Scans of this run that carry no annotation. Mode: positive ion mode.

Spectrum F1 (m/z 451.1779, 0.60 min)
70.0654;11
70.8891;3
84.0808;7
86.0964;7
87.0996;4
97.0988;3
110.0713;4
122.9885;3
129.1022;4
132.1022;4
136.0756;6
142.9255;3
148.1680;4
152.0016;3
152.1548;3
177.9121;4
187.1077;5
233.1496;5
266.2099;4
292.6867;4
317.1194;5
354.8953;4
377.1434;5
391.1587;7
408.7201;4
451.1780;100

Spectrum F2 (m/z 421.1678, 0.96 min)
55.0182;4
70.0654;7
101.9369;5
116.0880;4
136.1079;4
202.1436;5
257.2809;6
269.7381;5
306.7828;4
347.1309;14
415.9964;5
421.1674;100

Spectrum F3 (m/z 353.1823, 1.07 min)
72.0810;4
84.0808;6
86.0963;4
120.0810;3
160.9473;4
169.0176;3
199.1478;4
296.8909;3
335.3153;3
353.1818;100

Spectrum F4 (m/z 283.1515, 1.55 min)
65.0171;4
69.0137;5
86.0966;6
89.0597;6
91.8890;5
109.1165;4
123.0437;5
123.9166;5
164.9206;12
164.9300;11
166.0843;5
224.0900;5
243.1232;5
247.7820;4
265.1413;6
266.1000;6
283.1514;100

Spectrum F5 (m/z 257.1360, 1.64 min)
67.8977;5
68.0938;5
72.0811;12
86.0964;8
89.0597;6
91.8886;6
95.0491;8
99.0441;12
99.0872;7
109.0653;6
110.0439;6
120.9565;6
127.0402;6
128.1399;6
135.0807;7
149.0968;6
156.1632;7
164.8651;6
223.0967;7
239.1262;11
257.1357;100

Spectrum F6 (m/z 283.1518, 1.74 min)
55.0546;2
87.0440;3
91.8891;3
102.0546;4
157.0206;3
164.9203;3
164.9301;5
237.8783;3
255.0308;5
265.1408;7
283.1513;100

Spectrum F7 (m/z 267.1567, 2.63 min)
81.0699;3
93.0698;2
95.0491;2
95.0854;4
99.0440;3
105.0698;3
107.0855;3
109.0648;3
109.1013;2
121.1011;3
123.0804;3
125.0598;3
131.0857;2
133.1013;4
135.0806;5
145.1012;3
147.1169;2
149.0962;3
167.1066;3
171.1167;3
173.0961;2
179.1067;6
185.1174;2
185.1326;2
191.1066;3
193.1227;2
197.1175;6
203.1430;2
213.1119;2
231.1224;2
231.1376;4
233.1534;3
249.1116;4
249.1478;4
251.1637;3
267.1564;100

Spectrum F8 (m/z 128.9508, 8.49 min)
77.9989;15
86.0064;6
87.0040;100
96.0092;8
111.9684;5
113.9638;58

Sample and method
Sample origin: Homo sapiens
Mass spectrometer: Q Exactive
Study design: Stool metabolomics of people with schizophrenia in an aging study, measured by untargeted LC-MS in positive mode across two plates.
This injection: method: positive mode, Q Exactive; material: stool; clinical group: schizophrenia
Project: Schizophrenia and aging study
